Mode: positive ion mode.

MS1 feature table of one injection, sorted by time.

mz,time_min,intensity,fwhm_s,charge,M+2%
897.588,16.44,4.9e1,6,-,-
566.541,16.45,1.6e2,11,-,-
605.529,16.45,1.5e2,4,-,-
524.492,16.45,1.4e2,3,-,-
588.518,16.45,1.2e2,10,-,-
574.514,16.45,1.2e2,6,-,-
366.314,16.45,9.9e1,5,-,-
645.517,16.45,9.4e1,6,-,-
568.565,16.45,8.9e1,4,-,-
688.504,16.45,4.8e1,3,-,-
456.424,16.45,3.9e1,3,-,-
441.363,16.46,1.5e2,26,-,-
603.513,16.46,1.5e2,4,-,-
423.346,16.46,1.4e2,5,-,-
453.395,16.46,1.2e2,4,-,-
646.584,16.46,1.1e2,6,-,-
790.590,16.46,1.0e2,17,-,-
662.618,16.46,9.4e1,6,-,-
846.644,16.46,5.8e1,6,-,-
847.650,16.46,5.4e1,7,-,-
491.409,16.46,1.6e2,4,-,-
564.524,16.46,1.6e2,19,-,-
599.487,16.46,1.2e2,5,-,-
462.381,16.46,8.6e1,29,-,-
687.561,16.46,7.9e1,2,-,-
422.356,16.46,7.8e1,7,-,-
393.311,16.46,7.7e1,16,-,-
354.282,16.46,7.1e1,13,-,-
660.618,16.46,6.8e1,4,-,-
839.587,16.46,4.3e1,6,-,-
545.457,16.47,1.6e2,26,-,-
618.551,16.47,1.5e2,5,-,-
586.477,16.47,1.4e2,5,-,-
438.376,16.47,1.4e2,41,-,-
357.254,16.47,1.2e2,3,1,-
698.578,16.47,9.5e1,5,-,-
380.318,16.47,9.3e1,6,-,-
553.430,16.47,9.2e1,9,-,-
802.614,16.47,7.4e1,6,1,51
457.345,16.47,7.4e1,13,-,-
838.595,16.47,6.8e1,5,-,-
674.625,16.47,6.6e1,4,-,-
392.297,16.47,6.0e1,8,-,-
533.462,16.48,1.5e2,5,-,-
600.476,16.48,1.4e2,4,-,-
560.487,16.48,1.3e2,9,-,-
554.547,16.48,9.8e1,5,-,-
588.526,16.48,9.6e1,9,-,-
367.300,16.48,9.0e1,19,-,-
419.333,16.48,8.0e1,7,-,-
709.574,16.48,7.1e1,12,-,-
497.365,16.48,6.6e1,5,-,-
217.102,16.48,6.1e1,10,-,-
809.531,16.48,4.9e1,5,-,-
550.501,16.49,1.6e2,3,-,-
577.511,16.49,1.4e2,3,-,-
602.524,16.49,1.4e2,7,-,-
793.555,16.49,1.3e2,8,1,-
576.519,16.49,1.3e2,5,-,-
634.593,16.49,1.1e2,4,-,-
437.366,16.49,1.1e2,7,-,-
541.433,16.49,1.1e2,3,-,-
649.547,16.49,9.3e1,4,-,-
486.383,16.49,7.0e1,7,-,-
571.458,16.50,1.5e2,9,-,-
685.530,16.50,1.5e2,4,-,-
453.398,16.50,1.3e2,31,-,-
480.422,16.50,1.2e2,7,-,-
684.558,16.50,1.0e2,5,-,-
630.574,16.50,8.3e1,7,-,-
411.353,16.50,8.1e1,4,-,-
516.428,16.50,7.7e1,9,-,-
717.555,16.50,5.4e1,5,-,-
412.376,16.50,5.0e1,10,-,-
461.265,16.50,4.1e1,6,-,-
507.451,16.51,1.6e2,6,-,-
542.426,16.51,1.5e2,22,-,-
518.437,16.51,1.1e2,13,-,-
450.387,16.51,9.7e1,5,-,-
660.503,16.51,8.3e1,13,-,-
497.460,16.51,8.1e1,3,-,-
102.088,16.51,7.4e1,16,-,-
146.979,16.51,6.9e1,13,-,-
403.296,16.51,6.8e1,4,-,-
420.345,16.51,5.2e1,10,-,-
577.376,16.51,4.8e1,4,-,-
413.275,16.51,4.7e1,4,-,-
710.570,16.51,4.4e1,6,-,-
550.506,16.51,1.6e2,7,-,-
535.479,16.51,1.5e2,6,-,-
439.382,16.51,1.2e2,19,-,-
520.461,16.51,1.2e2,3,-,-
643.527,16.51,1.1e2,14,-,-
464.399,16.51,1.0e2,16,-,-
544.448,16.51,1.0e2,9,-,-
488.387,16.51,8.2e1,19,-,-
377.295,16.51,8.1e1,7,-,-
512.507,16.51,7.2e1,10,-,-
716.558,16.51,6.9e1,6,-,-
539.519,16.51,6.9e1,10,-,-
615.498,16.52,1.6e2,17,-,-
424.358,16.52,1.4e2,32,-,-
625.528,16.52,1.3e2,15,-,-
459.347,16.52,1.3e2,12,-,-
511.476,16.52,1.0e2,7,-,-
626.533,16.52,9.8e1,3,-,-
683.560,16.52,8.7e1,6,-,-
758.586,16.52,8.3e1,7,-,-
674.508,16.52,6.1e1,7,-,-
353.285,16.52,5.4e1,4,-,-
284.291,16.52,5.0e1,6,-,-
546.475,16.53,1.2e2,10,-,-
574.501,16.53,1.0e2,7,-,-
504.421,16.53,9.6e1,6,-,-
502.403,16.53,8.7e1,11,-,-
637.536,16.53,8.6e1,5,-,-
715.577,16.53,8.0e1,5,-,-
429.308,16.53,7.7e1,19,-,-
397.330,16.53,7.3e1,14,-,-
765.515,16.53,7.2e1,4,-,-
460.362,16.53,6.6e1,9,-,-
103.955,16.53,4.6e1,62,-,-
732.543,16.53,4.5e1,3,-,-
382.330,16.53,4.2e1,7,-,-
491.417,16.54,1.5e2,3,-,-
749.531,16.54,1.4e2,7,-,-
512.404,16.54,1.4e2,17,-,-
391.287,16.54,1.4e2,16,-,-
524.486,16.54,1.4e2,3,-,-
685.546,16.54,1.3e2,4,-,-
594.571,16.54,1.2e2,5,-,-
538.512,16.54,1.2e2,3,-,-
706.510,16.54,8.6e1,6,-,-
712.604,16.54,7.5e1,9,-,-
415.289,16.54,6.7e1,6,-,-
664.662,16.54,6.5e1,7,-,-
795.555,16.54,4.9e1,4,-,-
702.536,16.55,1.6e2,30,-,-
597.502,16.55,1.5e2,20,-,-
534.481,16.55,1.2e2,4,-,-
671.540,16.55,1.0e2,3,-,-
674.617,16.55,7.5e1,4,-,-
759.597,16.55,6.5e1,3,-,-
727.597,16.55,5.9e1,2,-,-
791.591,16.55,4.9e1,7,-,-
402.280,16.55,4.9e1,5,-,-
704.682,16.55,4.5e1,7,-,-
468.394,16.56,1.6e2,14,-,-
556.434,16.56,1.3e2,4,-,-
438.374,16.56,1.3e2,5,-,-
611.507,16.56,1.1e2,6,-,-
520.455,16.56,1.1e2,4,-,-
377.289,16.56,8.9e1,16,-,-
273.163,16.56,8.0e1,25,-,-
738.639,16.56,4.8e1,5,-,-
405.311,16.56,4.6e1,9,-,-
690.676,16.56,4.2e1,4,-,-
666.677,16.56,4.1e1,5,-,-
600.488,16.57,1.6e2,8,-,-
562.502,16.57,1.5e2,4,-,-
705.510,16.57,1.5e2,9,-,-
435.355,16.57,1.3e2,19,-,-
599.500,16.57,1.3e2,15,-,-
411.352,16.57,9.2e1,25,-,-
568.567,16.57,7.5e1,3,-,-
406.326,16.57,3.7e1,3,-,-
536.488,16.57,1.6e2,21,-,-
533.458,16.57,1.4e2,5,-,-
540.438,16.57,9.3e1,5,-,-
696.572,16.57,6.1e1,5,-,-
349.285,16.57,5.0e1,11,-,-
811.643,16.57,4.0e1,8,-,-
563.481,16.58,1.6e2,7,-,-
548.483,16.58,1.5e2,13,-,-
498.390,16.58,1.4e2,8,-,-
590.536,16.58,1.4e2,7,-,-
626.517,16.58,1.4e2,3,-,-
670.548,16.58,1.3e2,8,-,-
324.319,16.58,1.2e2,5,-,-
735.447,16.58,1.0e2,6,-,-
380.314,16.58,9.2e1,9,-,-
644.493,16.58,8.2e1,5,-,-
711.586,16.58,8.0e1,7,-,-
352.295,16.58,4.8e1,7,-,-
782.629,16.58,4.0e1,6,-,-
597.514,16.59,1.4e2,5,-,-
629.505,16.59,1.2e2,6,-,-
492.422,16.59,1.1e2,14,-,-
687.566,16.59,9.2e1,7,-,-
669.546,16.59,8.3e1,9,-,-
616.572,16.59,7.7e1,5,-,-
368.294,16.59,5.8e1,10,-,-
336.286,16.59,4.3e1,5,-,-
628.517,16.60,1.4e2,14,-,-
659.535,16.60,1.4e2,4,-,-
583.491,16.60,1.3e2,5,-,-
585.476,16.60,1.3e2,5,-,-
671.554,16.60,1.0e2,6,-,-
497.454,16.60,9.2e1,5,-,-
596.598,16.60,7.0e1,5,-,-
